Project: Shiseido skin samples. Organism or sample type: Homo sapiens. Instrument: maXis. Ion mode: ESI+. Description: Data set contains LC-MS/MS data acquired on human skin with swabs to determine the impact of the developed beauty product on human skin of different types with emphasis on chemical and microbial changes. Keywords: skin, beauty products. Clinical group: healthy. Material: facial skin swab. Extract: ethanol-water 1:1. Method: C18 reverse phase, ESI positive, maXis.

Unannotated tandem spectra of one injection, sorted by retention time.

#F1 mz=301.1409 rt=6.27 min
# Product m/z;intensity [%]
82.0267;15
141.1306;3
163.0812;10
256.2217;4
263.9081;19
267.2719;13
282.9008;11
283.0384;10
298.9040;12
301.1453;100

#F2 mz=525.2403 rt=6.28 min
# Product m/z;intensity [%]
129.0908;6
131.1061;5
133.0860;5
223.1461;5
225.1607;9
233.0693;9
243.1615;10
247.1427;6
287.1898;5
310.2814;9
313.2012;7
329.2929;5
331.2133;7
335.8156;6
344.8267;4
347.2776;5
347.9042;5
349.2346;5
367.8621;5
370.1807;7
375.2502;7
429.8587;5
445.2785;21
446.2871;6
494.2703;7
509.3652;5
519.3805;5
525.2382;100

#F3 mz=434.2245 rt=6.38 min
# Product m/z;intensity [%]
95.0845;5
97.0640;6
125.1307;5
179.1011;6
207.0759;5
221.0671;4
229.0711;4
231.1049;5
235.1063;4
249.1177;5
261.0276;4
287.1987;5
290.8975;5
304.8108;7
309.2749;6
315.2213;5
330.3884;4
337.3140;4
340.2637;6
351.2333;4
385.3785;4
416.2119;40
416.2556;4
416.3388;4
417.2204;16
418.2163;4
431.8754;6
434.2253;100

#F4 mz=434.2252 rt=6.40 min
# Product m/z;intensity [%]
212.0836;5
218.0977;5
239.1470;6
240.1116;8
265.8834;5
285.1730;5
285.2373;5
293.1400;18
302.2188;5
319.2295;5
334.2344;6
352.6612;8
360.8661;5
362.8610;6
368.8624;7
368.9779;5
370.1579;7
382.7075;6
403.1976;7
409.9069;6
414.1716;6
415.1830;5
416.2073;22
416.4164;9
431.7172;7
431.7822;6
432.3760;6
434.2260;100

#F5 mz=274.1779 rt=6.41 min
# Product m/z;intensity [%]
89.0562;18
97.0628;10
129.0194;16
145.0706;4
201.0795;14
201.1097;18
217.0699;14
218.0787;14
219.0893;12
221.0680;22
230.1254;3
230.1911;13
237.0926;11
237.9969;9
238.1496;34
250.9409;12
257.1877;18
259.1234;16
272.2568;28
274.1813;100

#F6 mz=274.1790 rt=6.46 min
# Product m/z;intensity [%]
181.0512;9
213.0845;7
219.0904;5
227.9468;7
238.1581;8
244.9161;9
272.2641;6
274.1777;100

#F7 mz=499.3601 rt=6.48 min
# Product m/z;intensity [%]
89.0588;5
99.1214;2
131.0728;3
133.0851;9
151.0984;4
166.0863;2
177.1096;6
205.0723;3
210.1165;3
217.1111;2
222.1441;3
232.1310;4
250.9494;2
257.2419;4
275.1559;3
283.2592;2
289.1558;2
321.2181;3
338.8486;3
341.2713;2
345.2560;2
401.2861;3
404.4841;3
417.2350;3
424.8375;3
497.3068;4
497.8274;2
499.3605;100

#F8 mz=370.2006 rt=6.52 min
# Product m/z;intensity [%]
149.0223;100
149.0522;3
150.0277;5
167.0341;6
203.9099;4
209.0329;3
210.9624;3
225.0620;3
233.1181;19
234.1154;3
236.0792;4
245.0653;4
268.0973;19
268.2615;4
322.3029;3
323.2011;4
326.1801;3
351.1691;4
352.8640;5
368.3164;9

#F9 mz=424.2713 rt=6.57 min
# Product m/z;intensity [%]
89.0586;8
90.9777;7
133.0860;9
162.0186;4
177.1150;4
191.1004;6
210.1094;7
213.1776;5
227.1986;5
237.1474;5
239.1455;16
240.1505;4
251.0767;5
269.1385;4
332.9696;6
333.1913;5
335.2061;6
351.1672;4
382.9557;5
399.1799;5
399.2761;4
399.7417;7
407.3433;5
415.1926;4
415.3079;5
417.2377;4
421.7646;20
424.2747;100

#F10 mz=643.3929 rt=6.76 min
# Product m/z;intensity [%]
93.0678;13
137.1352;11
153.1283;12
199.1644;11
209.0938;12
243.1393;9
255.2383;16
256.2480;10
283.2688;10
284.8528;14
313.2054;10
339.2477;10
361.1570;12
384.7547;10
388.1074;11
397.2582;10
485.2690;15
485.3123;16
526.4253;11
584.8159;21
586.6069;12
616.6456;13
623.4230;20
626.3857;12
626.8434;12
632.9201;13
641.4257;10
643.3890;100

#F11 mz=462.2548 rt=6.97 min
# Product m/z;intensity [%]
255.2269;2
428.2677;2
444.2444;55
445.2478;14
446.2327;2
462.2555;100

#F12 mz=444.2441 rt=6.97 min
# Product m/z;intensity [%]
123.1182;6
140.0905;10
201.1457;4
250.0047;4
283.1820;8
299.2561;4
305.2184;7
309.2452;9
325.3290;5
359.2505;6
368.2804;4
372.2758;7
406.3023;12
407.3023;6
426.0331;5
442.2817;20
442.3988;2
444.2447;100

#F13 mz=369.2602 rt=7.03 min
# Product m/z;intensity [%]
119.0844;9
249.1050;11
268.2695;8
270.1262;7
311.7010;8
324.3249;16
349.2324;4
367.1498;5
369.2633;100

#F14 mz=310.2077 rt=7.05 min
# Product m/z;intensity [%]
117.0902;6
182.1068;5
201.0526;3
201.1113;7
202.1209;8
209.1297;7
217.0893;7
229.1447;7
237.0967;3
237.1492;7
238.1494;22
244.1489;5
268.2993;4
273.1533;2
274.1808;17
275.2086;5
276.1757;5
291.1507;10
295.1405;8
310.2066;100

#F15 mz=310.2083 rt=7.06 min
# Product m/z;intensity [%]
166.0927;7
201.1169;9
202.1304;6
219.0836;8
230.0914;7
237.0965;4
238.0980;5
238.1523;22
239.1134;6
240.0956;3
259.1147;6
274.1824;20
275.1898;6
277.1230;7
277.2232;7
293.2523;10
310.2092;100

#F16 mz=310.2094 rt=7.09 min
# Product m/z;intensity [%]
187.0609;5
201.1410;1
219.0883;14
223.0857;6
237.1000;5
239.8764;7
251.1131;7
259.1310;9
265.1734;12
274.1806;13
276.9668;3
293.1193;1
306.9486;3
310.2055;100

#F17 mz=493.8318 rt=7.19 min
# Product m/z;intensity [%]
89.0615;5
103.0754;6
133.0840;4
147.1005;17
153.1258;3
172.1221;3
173.0950;4
177.1097;3
182.0958;5
222.1420;3
255.2330;100
255.2850;4
256.2350;11
258.2484;3
283.2612;7
324.3289;4
363.3099;4
381.7569;3
383.2916;4
402.2907;3
413.2455;3
421.3586;3
452.2520;3
453.2827;3
463.3042;4
479.4059;3
479.4405;3

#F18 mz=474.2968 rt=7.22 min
# Product m/z;intensity [%]
81.0691;5
85.1012;4
103.0732;6
125.0966;5
199.1864;4
211.2056;8
227.1228;5
237.0478;4
245.1386;5
255.2335;100
256.2367;22
283.2555;9
289.2183;4
309.2782;4
344.1822;4
377.2169;9
388.0818;5
431.3489;4
436.1205;6
455.3351;5
456.3554;6
462.2505;5
462.4132;4
471.2754;4
471.8232;7
472.2776;4
472.3313;7
474.2977;81

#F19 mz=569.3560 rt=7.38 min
# Product m/z;intensity [%]
133.0816;5
177.1125;5
209.1208;7
227.1186;5
242.8465;7
256.2359;5
283.2609;23
284.2625;5
295.1530;5
303.1226;4
304.9728;4
306.1668;7
313.2843;7
346.3134;6
376.9013;5
393.2725;4
402.1296;6
411.1974;7
417.7230;5
455.2919;5
536.1193;5
537.0342;5
549.2824;5
550.2707;7
559.3965;5
567.2729;9
567.3975;12
569.3576;100

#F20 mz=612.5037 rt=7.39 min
# Product m/z;intensity [%]
103.0759;5
145.1225;17
147.1001;4
163.1348;4
217.1811;9
235.1931;8
255.2331;100
256.2332;11
257.2346;5
289.2378;8
290.2410;3
309.2831;8
361.3005;6
536.6239;4
577.4562;3
595.4766;27
596.4795;11

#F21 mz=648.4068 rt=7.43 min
# Product m/z;intensity [%]
131.0689;3
135.1021;2
166.0896;2
176.0660;3
178.1244;3
205.0859;3
217.1389;2
241.2413;2
298.1595;3
309.2777;25
310.2816;11
311.2842;2
315.1588;3
323.1910;2
450.2791;2
452.3157;2
486.3104;2
507.2864;4
529.3923;2
530.7053;2
613.3372;3
625.1321;2
644.4495;2
645.4480;6
645.9242;6
646.3691;2
646.4309;6
648.4055;100

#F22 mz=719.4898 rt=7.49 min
# Product m/z;intensity [%]
217.1395;2
265.1601;3
297.2264;2
303.1950;2
319.1961;2
331.1682;2
351.1661;2
365.1524;2
371.2343;2
401.9684;3
402.9005;2
425.9970;2
462.8127;2
469.7707;2
530.6354;2
577.0033;2
629.1670;2
655.3715;2
660.7647;2
677.2526;2
689.4656;2
696.9788;2
705.8212;2
716.4680;10
716.9636;11
717.3255;2
717.4658;3
719.4937;100

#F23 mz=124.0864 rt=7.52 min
# Product m/z;intensity [%]
124.0865;100
124.1076;5

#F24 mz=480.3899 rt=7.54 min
# Product m/z;intensity [%]
147.1011;3
255.2315;100
256.2347;24
480.3895;22

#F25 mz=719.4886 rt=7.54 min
# Product m/z;intensity [%]
184.0744;1
283.2637;1
285.0086;1
292.2620;1
311.2937;4
312.2955;1
331.1967;1
341.3029;1
342.1911;2
343.0226;1
435.2196;2
453.2379;1
463.2369;1
481.9979;1
557.3201;1
563.3705;1
592.6646;1
653.4373;2
674.0576;1
675.4711;1
686.4252;1
703.4452;2
703.4790;2
715.9386;1
716.4412;2
716.9536;1
717.4736;3
719.4915;100

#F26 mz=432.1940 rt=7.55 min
# Product m/z;intensity [%]
93.0714;14
99.0453;17
149.0195;11
153.0951;16
163.0210;15
172.0486;15
177.1660;14
182.1497;15
182.9704;19
252.1012;14
255.8866;7
266.0753;20
286.0279;16
301.0520;20
302.0478;12
303.0411;22
311.2913;13
312.2849;17
331.3057;12
351.2467;12
412.3399;4
415.2692;17
430.2730;14
432.1917;100

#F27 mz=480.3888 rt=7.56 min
# Product m/z;intensity [%]
97.1017;4
253.1777;4
255.2321;100
256.2340;13
311.2910;4
373.0410;4
463.3658;4
480.3919;38

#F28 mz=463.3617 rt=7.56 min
# Product m/z;intensity [%]
143.1063;17
227.0962;12
255.2314;100
255.9320;5
256.2372;50
277.0966;11
325.1370;15
374.7699;20
424.1455;17
443.3573;10
444.2525;15
445.1554;14
446.2435;20
446.3672;10
447.2244;11

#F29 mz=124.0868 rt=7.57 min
# Product m/z;intensity [%]
83.0551;7
124.0861;100

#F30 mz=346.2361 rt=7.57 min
# Product m/z;intensity [%]
127.0043;13
137.0710;11
173.0977;16
182.1041;21
202.1229;29
208.1250;13
229.1477;13
237.0810;11
237.1187;12
238.1464;11
245.1505;4
251.1134;13
265.1720;13
269.2462;9
277.1263;9
289.1275;10
293.2005;17
301.1409;13
301.7014;17
310.2042;73
310.7054;26
333.1877;12
343.1694;9
346.2372;100

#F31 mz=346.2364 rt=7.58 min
# Product m/z;intensity [%]
107.0905;4
149.1330;4
161.0487;5
191.1048;6
201.1155;5
201.1465;5
209.1293;15
222.0088;4
238.1693;6
245.1650;7
257.1120;5
257.1433;5
284.8343;5
290.1436;4
292.1516;9
292.8435;7
293.1298;3
297.9228;1
301.2088;2
310.2151;7
310.7084;1
311.2148;7
331.2158;5
346.2402;100

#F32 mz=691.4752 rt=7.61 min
# Product m/z;intensity [%]
115.0756;4
133.0862;3
135.1145;5
179.1212;5
185.0439;3
191.0756;4
265.2506;4
296.1846;5
311.2894;6
337.1083;3
379.2562;3
385.2253;4
395.2194;4
405.1638;3
407.7798;3
415.2285;3
473.2652;3
481.7871;3
530.3336;4
537.3234;4
631.2538;3
653.4338;3
688.4698;6
689.4507;6
689.4900;10
689.5378;3
689.6573;4
691.4746;100

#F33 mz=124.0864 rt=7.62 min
# Product m/z;intensity [%]
123.0896;8
124.0411;12
124.0876;100

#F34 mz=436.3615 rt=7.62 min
# Product m/z;intensity [%]
89.0584;6
99.1039;11
240.1095;9
255.2309;100
255.2660;9
255.2880;6
256.2336;26
289.0494;9
297.0656;9
299.2671;7
301.2106;7
325.1517;8
339.1287;12
348.9427;7
349.1876;10
351.1674;9
353.3048;4
357.3144;12
367.1984;7
369.2040;10
372.2071;10
374.2022;9
387.3077;6
390.1975;14
396.2384;6
417.1168;8
417.3185;11
436.3630;25

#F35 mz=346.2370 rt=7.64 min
# Product m/z;intensity [%]
117.0896;16
182.1068;9
201.1140;7
203.0613;6
204.0809;6
208.1270;6
209.1340;9
209.1647;6
213.0936;7
216.1200;12
219.0869;11
235.0870;8
237.1069;5
238.1505;6
245.1595;12
263.8448;8
269.2599;7
275.3296;7
291.1549;14
294.1513;9
295.1446;4
301.1989;7
310.2029;42
310.6988;10
311.1989;6
331.1885;6
337.2268;6
346.2348;100

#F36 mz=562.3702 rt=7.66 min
# Product m/z;intensity [%]
101.0607;19
133.0871;16
175.0977;7
201.0705;6
225.2668;7
263.1544;8
283.2724;5
286.1738;5
310.9043;8
311.2853;6
311.3143;8
323.2876;5
347.2324;8
366.7774;11
439.2458;7
447.2582;7
450.2812;5
498.1317;7
507.3528;6
515.3178;6
551.8911;8
559.1208;8
559.3595;19
559.4039;13
559.8884;13
560.1317;31
560.4044;11
562.3732;100

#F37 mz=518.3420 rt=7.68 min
# Product m/z;intensity [%]
85.1012;2
89.0604;2
90.0597;3
98.9977;2
113.1315;3
133.0958;3
144.0737;3
169.2070;3
177.1126;6
239.1487;2
254.1316;3
259.1130;3
297.2712;2
332.1744;2
381.2929;3
395.2263;3
395.7189;3
396.2281;6
405.2807;4
442.3510;3
507.4251;3
507.8450;2
515.3292;4
515.3795;6
515.8452;4
516.3385;5
516.4014;5
518.3417;100

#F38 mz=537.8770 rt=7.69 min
# Product m/z;intensity [%]
89.0597;100
177.1114;97
221.1393;50
269.0750;48
279.2320;44
282.2750;42
283.2628;84
289.9287;52
303.1172;23
315.8868;18
329.0870;45
338.1658;71
342.2750;71
353.2046;69
391.1940;42
396.2439;95
417.2287;65
417.7363;46
477.3156;21
490.0411;19
494.2497;36
497.3482;50
500.1772;36
501.4120;33
525.2894;31
528.3090;74
535.3254;46
535.3633;52

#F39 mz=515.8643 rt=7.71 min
# Product m/z;intensity [%]
89.0620;51
133.0882;46
155.1815;46
171.9795;40
182.1244;32
228.1931;38
251.0820;39
253.1966;47
254.1344;45
281.2454;42
283.2623;29
313.2162;44
325.2756;39
333.1976;34
351.2448;44
371.2341;38
395.2283;58
395.7437;47
399.3109;36
417.3499;49
432.8922;39
468.1679;39
487.3156;30
495.3318;63
511.9854;37
513.3792;100
513.4686;50
514.3311;48

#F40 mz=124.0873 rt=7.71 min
# Product m/z;intensity [%]
123.0905;12
124.0386;6
124.0862;100

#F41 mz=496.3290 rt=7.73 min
# Product m/z;intensity [%]
83.0850;7
98.1082;5
99.1163;10
139.0457;5
166.0927;8
177.1106;12
182.0770;6
246.1901;4
271.2469;4
277.2458;4
283.2678;4
328.2391;4
329.1744;5
339.2827;4
349.1602;4
356.1561;5
373.2153;11
395.3271;5
405.1508;4
419.2329;5
458.3309;8
460.9908;4
470.7732;8
481.2686;7
485.3367;7
493.3461;4
494.3506;6
496.3308;100

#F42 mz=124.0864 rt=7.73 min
# Product m/z;intensity [%]
124.0452;9
124.0876;100

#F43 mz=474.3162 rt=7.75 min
# Product m/z;intensity [%]
155.1827;8
160.0403;9
162.1074;10
177.1284;13
215.1120;10
225.0525;8
225.2546;6
267.2068;8
288.1486;13
315.9580;9
329.3090;8
331.1770;6
337.1042;8
339.2173;6
351.2010;22
352.7663;8
353.7544;7
363.1589;7
388.2761;14
391.1953;7
419.2407;8
420.2773;8
439.2776;6
457.3133;11
464.3243;9
471.8138;10
472.2505;8
474.3114;100

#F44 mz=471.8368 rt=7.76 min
# Product m/z;intensity [%]
90.0693;59
133.0845;56
137.1376;28
174.1312;43
177.1106;37
177.1595;67
179.1848;38
187.1451;37
201.1664;42
225.2616;41
231.1690;44
243.1305;35
279.2041;36
283.1677;30
293.2030;35
299.2943;35
321.2351;59
409.3344;33
418.2486;45
428.3497;36
431.2407;35
442.2394;44
444.8064;40
447.2824;35
451.9797;36
469.2740;33
469.3504;52
469.3955;100

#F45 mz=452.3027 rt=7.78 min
# Product m/z;intensity [%]
101.0748;40
135.0477;27
141.1666;24
155.1313;32
155.1836;41
176.1332;18
195.0224;22
195.0711;22
228.0524;28
283.2593;16
289.1678;11
329.0053;14
341.2573;45
407.2090;20
407.2628;24
427.7960;28
433.3374;6
434.2800;17
450.2499;100
450.3471;21
450.4000;30
452.3043;67

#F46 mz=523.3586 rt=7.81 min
# Product m/z;intensity [%]
137.1364;7
139.1066;8
162.7953;2
169.0872;6
258.8262;2
311.1973;4
329.3170;5
330.2452;1
343.0679;5
346.7932;7
369.2480;4
371.2135;8
380.2880;6
388.9711;4
394.2932;6
428.2739;5
450.3996;5
464.3752;2
489.2106;6
498.2468;7
507.4138;6
520.3336;4
523.3595;100

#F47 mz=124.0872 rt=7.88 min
# Product m/z;intensity [%]
124.0377;20
124.0867;100

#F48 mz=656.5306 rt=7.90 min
# Product m/z;intensity [%]
133.0873;37
155.1770;19
175.1259;24
184.1247;15
233.1730;15
313.2896;21
348.9856;13
351.1226;14
421.3402;14
431.3141;17
443.3528;14
445.2632;23
453.3252;14
456.2463;11
502.8077;15
556.3848;11
599.2852;15
601.4417;13
613.3227;11
618.4071;15
623.1423;16
628.4053;12
639.4968;22
639.5294;16
640.5037;14
653.9963;15
654.4379;23
656.5223;100

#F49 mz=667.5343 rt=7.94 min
# Product m/z;intensity [%]
92.0776;6
103.0747;5
127.1112;11
145.1219;100
146.1312;7
163.1321;16
215.1882;6
217.1802;96
218.1820;11
235.1917;7
283.2601;6
289.2387;51
290.2433;6
359.2713;6
361.2945;34
362.2907;7
380.3005;6
400.2627;7
433.3589;11
433.7397;8
440.0999;6
451.3587;9
491.2644;6
505.3960;7
539.3228;6
560.8411;6
640.7220;7
667.5408;42

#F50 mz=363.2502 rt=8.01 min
# Product m/z;intensity [%]
240.9806;5
251.1274;3
289.0922;8
296.1764;11
300.0573;3
361.0306;4
361.2780;8
361.3479;6
363.2463;100

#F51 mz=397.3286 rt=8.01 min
# Product m/z;intensity [%]
83.0861;4
125.1107;10
127.1339;1
149.0152;14
184.8927;7
190.9054;9
190.9697;6
195.0638;14
213.1144;11
258.2360;10
262.2599;10
268.0998;18
268.1342;8
296.1334;10
333.8257;9
353.1039;7
370.3109;8
379.2079;4
381.3218;6
392.2402;9
395.2982;8
395.4807;5
397.3290;100
